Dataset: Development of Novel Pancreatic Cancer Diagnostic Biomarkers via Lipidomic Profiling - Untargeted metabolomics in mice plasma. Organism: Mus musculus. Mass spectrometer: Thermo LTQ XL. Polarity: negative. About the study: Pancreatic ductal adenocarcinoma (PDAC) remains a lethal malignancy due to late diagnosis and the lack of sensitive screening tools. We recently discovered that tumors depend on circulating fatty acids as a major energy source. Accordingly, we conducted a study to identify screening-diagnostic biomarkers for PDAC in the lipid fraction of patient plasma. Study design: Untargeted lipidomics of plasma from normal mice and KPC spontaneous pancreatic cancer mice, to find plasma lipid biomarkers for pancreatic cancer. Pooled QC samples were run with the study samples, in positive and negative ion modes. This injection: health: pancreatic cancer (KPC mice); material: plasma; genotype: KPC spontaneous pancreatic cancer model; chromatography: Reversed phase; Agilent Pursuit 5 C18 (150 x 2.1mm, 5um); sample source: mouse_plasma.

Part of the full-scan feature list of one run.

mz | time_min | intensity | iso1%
238.9 | 0.96 | 4.1e4 | -
378.9 | 0.96 | 3.9e4 | -
173.0 | 0.96 | 3.2e4 | -
154.9 | 1.02 | 1.2e5 | -
215.0 | 1.08 | 8.9e5 | -
268.8 | 1.08 | 3.7e5 | -
217.0 | 1.08 | 3.0e5 | -
270.8 | 1.08 | 2.3e5 | -
266.8 | 1.08 | 2.3e5 | -
150.9 | 1.08 | 2.2e5 | -
152.9 | 1.08 | 2.2e5 | -
182.0 | 1.08 | 1.7e5 | -
145.0 | 1.08 | 1.4e5 | -
124.0 | 1.09 | 5.2e5 | -
92.9 | 1.09 | 2.7e5 | -
278.8 | 1.09 | 2.7e5 | -
210.8 | 1.09 | 1.7e5 | -
179.1 | 1.09 | 3.8e5 | -
276.8 | 1.10 | 2.2e5 | -
249.1 | 1.11 | 9.3e5 | -
288.9 | 1.11 | 2.1e5 | -
218.9 | 1.11 | 1.8e5 | -
220.9 | 1.11 | 1.6e5 | -
286.9 | 1.14 | 2.4e5 | -
105.0 | 1.18 | 3.4e5 | -
298.9 | 1.18 | 1.9e5 | -
170.9 | 1.18 | 2.3e5 | -
240.9 | 1.18 | 1.7e5 | -
113.0 | 1.22 | 1.5e6 | -
103.0 | 1.22 | 9.4e5 | -
238.9 | 1.22 | 5.2e5 | -
249.0 | 1.22 | 4.9e5 | -
306.9 | 1.22 | 3.8e5 | -
296.9 | 1.22 | 3.1e5 | -
181.0 | 1.22 | 3.1e5 | -
316.9 | 1.22 | 2.2e5 | -
157.0 | 1.27 | 4.9e5 | -
228.9 | 1.28 | 3.2e5 | -
230.9 | 1.28 | 1.9e5 | -
147.0 | 1.29 | 2.8e5 | -
218.9 | 1.31 | 1.7e5 | -
420.2 | 1.32 | 4.1e5 | -
278.8 | 1.32 | 2.5e5 | -
374.2 | 1.32 | 2.2e5 | -
276.8 | 1.32 | 2.1e5 | -
220.9 | 1.32 | 1.7e5 | -
249.1 | 1.34 | 2.9e6 | 13
114.1 | 1.34 | 2.2e6 | -
94.9 | 1.34 | 4.7e5 | -
410.2 | 1.34 | 3.2e5 | -
92.9 | 1.34 | 2.7e5 | -
268.8 | 1.35 | 5.6e5 | -
266.8 | 1.35 | 3.3e5 | -
270.8 | 1.35 | 3.2e5 | -
210.8 | 1.35 | 2.1e5 | -
208.8 | 1.35 | 1.6e5 | -
172.0 | 1.36 | 2.4e5 | -
189.1 | 1.38 | 4.2e5 | -
223.1 | 1.38 | 4.0e5 | -
150.9 | 1.39 | 2.8e5 | -
152.9 | 1.39 | 2.7e5 | -
117.0 | 1.39 | 2.0e5 | -
280.1 | 1.41 | 1.5e5 | -
162.8 | 1.44 | 1.4e6 | -
164.8 | 1.44 | 4.7e5 | -
148.0 | 1.44 | 1.8e5 | -
160.8 | 1.45 | 1.4e6 | -
283.1 | 1.45 | 3.9e5 | -
338.1 | 1.47 | 2.1e5 | -
251.1 | 1.48 | 1.2e6 | 13
217.1 | 1.48 | 8.2e5 | -
173.1 | 1.48 | 4.7e5 | -
116.1 | 1.48 | 4.0e5 | -
174.0 | 1.48 | 1.7e5 | -
514.3 | 1.51 | 2.6e5 | -
412.2 | 1.54 | 1.5e5 | -
265.1 | 1.59 | 2.5e6 | 11
231.1 | 1.59 | 1.3e6 | 13
130.1 | 1.59 | 9.0e5 | -
187.1 | 1.59 | 7.1e5 | -
164.1 | 1.59 | 5.8e5 | -
221.1 | 1.59 | 2.8e5 | -
188.0 | 1.59 | 2.5e5 | -
299.1 | 1.60 | 8.7e5 | 17
323.1 | 1.60 | 2.4e5 | -
374.2 | 1.76 | 5.1e5 | 21
410.2 | 1.78 | 1.8e6 | 22
92.9 | 1.78 | 1.0e5 | -
420.2 | 1.79 | 9.1e5 | 22
412.2 | 1.79 | 5.7e5 | -
297.2 | 1.79 | 2.4e5 | -
154.9 | 1.79 | 1.7e5 | -
150.9 | 1.79 | 1.5e5 | -
152.9 | 1.79 | 1.5e5 | -
235.2 | 1.79 | 1.2e5 | -
156.9 | 1.79 | 1.2e5 | -
268.8 | 1.79 | 1.0e5 | -
159.0 | 1.94 | 7.3e4 | -
158.9 | 1.98 | 7.6e4 | -
197.8 | 1.99 | 9.0e4 | -
195.8 | 1.99 | 7.4e4 | -
329.2 | 2.03 | 1.1e5 | -
293.2 | 2.04 | 1.2e6 | 19
236.1 | 2.04 | 1.9e5 | -
351.1 | 2.04 | 8.7e4 | -
220.1 | 2.04 | 5.8e4 | -
236.1 | 2.08 | 2.1e5 | -
221.2 | 2.08 | 1.7e5 | -
191.1 | 2.08 | 1.2e5 | -
239.1 | 2.09 | 8.5e4 | -
390.2 | 2.19 | 3.4e5 | 20
426.2 | 2.21 | 9.2e4 | -
235.2 | 2.24 | 1.7e5 | -
233.9 | 2.28 | 1.9e5 | -
219.8 | 2.53 | 3.0e5 | -
221.8 | 2.53 | 2.0e5 | -
164.9 | 2.53 | 1.4e5 | -
265.1 | 2.53 | 1.1e5 | -
297.2 | 2.63 | 2.2e5 | -
103.0 | 2.63 | 1.4e5 | -
205.0 | 2.63 | 4.0e4 | -
233.1 | 2.68 | 2.1e5 | 16
189.0 | 2.77 | 3.0e4 | -
406.2 | 2.82 | 9.0e4 | -
239.2 | 2.85 | 4.3e4 | -
311.2 | 2.87 | 9.8e5 | 16
379.2 | 2.87 | 6.5e4 | -
369.1 | 2.87 | 5.0e4 | -
105.0 | 2.87 | 4.8e4 | -
238.9 | 2.87 | 3.9e4 | -
242.9 | 2.87 | 3.6e4 | -
363.2 | 2.92 | 4.1e4 | -
228.2 | 2.93 | 4.2e4 | -
215.0 | 2.95 | 6.1e4 | -
175.0 | 2.98 | 1.7e5 | -
181.0 | 2.98 | 4.6e4 | -
377.2 | 3.07 | 4.9e5 | 22
242.2 | 3.07 | 4.6e5 | -
198.1 | 3.07 | 3.5e5 | -
325.2 | 3.11 | 1.8e6 | 18
429.3 | 3.11 | 3.7e5 | -
293.2 | 3.11 | 2.7e5 | -
169.0 | 3.11 | 1.8e5 | -
391.3 | 3.12 | 1.1e7 | 25
427.3 | 3.12 | 1.2e6 | 24
449.3 | 3.12 | 5.3e5 | -
459.3 | 3.12 | 4.6e5 | -
214.2 | 3.12 | 3.7e5 | -
240.2 | 3.12 | 3.5e5 | -
451.2 | 3.12 | 1.5e5 | -
103.0 | 3.23 | 1.1e5 | -
164.9 | 3.23 | 6.2e4 | -
105.0 | 3.23 | 4.0e4 | -
250.1 | 3.24 | 5.1e5 | 14
175.0 | 3.24 | 1.6e5 | -
397.2 | 3.26 | 5.4e4 | -
337.2 | 3.28 | 4.2e4 | -
238.9 | 3.28 | 3.6e4 | -
407.2 | 3.29 | 9.3e4 | -
339.2 | 3.35 | 1.3e6 | 21
313.1 | 3.35 | 8.9e4 | -
323.2 | 3.35 | 7.4e4 | -
391.2 | 3.36 | 2.8e5 | 20
256.2 | 3.36 | 2.5e5 | -
212.2 | 3.36 | 1.7e5 | -
277.2 | 3.36 | 1.5e5 | -
417.2 | 3.41 | 7.7e4 | -
321.2 | 3.45 | 8.8e5 | 17
611.3 | 3.46 | 5.0e4 | -
485.3 | 3.49 | 1.4e5 | 33
238.9 | 3.49 | 4.0e4 | -
243.2 | 3.50 | 4.6e4 | -
512.3 | 3.56 | 9.4e4 | -
473.3 | 3.57 | 5.0e5 | 26
489.3 | 3.57 | 6.3e4 | -
588.5 | 3.58 | 1.1e5 | -
587.3 | 3.61 | 9.6e4 | -
113.0 | 3.62 | 2.9e5 | -
226.2 | 3.62 | 9.5e4 | -
181.0 | 3.62 | 6.3e4 | -
405.2 | 3.64 | 2.1e5 | -
270.2 | 3.64 | 1.7e5 | -
378.2 | 3.69 | 9.8e4 | -
538.3 | 3.70 | 1.9e5 | -
243.2 | 3.71 | 6.7e4 | -
524.3 | 3.73 | 5.4e4 | -
500.3 | 3.75 | 7.8e4 | -
554.3 | 3.75 | 5.8e4 | -
279.2 | 3.75 | 5.4e4 | -
476.3 | 3.76 | 8.1e4 | -
249.1 | 3.77 | 1.5e5 | -
405.2 | 3.78 | 1.2e5 | -
270.2 | 3.78 | 1.1e5 | -
612.3 | 3.80 | 2.1e5 | 33
361.2 | 3.80 | 7.3e4 | -
588.3 | 3.82 | 5.2e5 | 33
524.3 | 3.82 | 9.4e4 | -
526.3 | 3.82 | 5.9e4 | -
500.3 | 3.85 | 1.7e5 | -
564.3 | 3.86 | 1.3e6 | 29
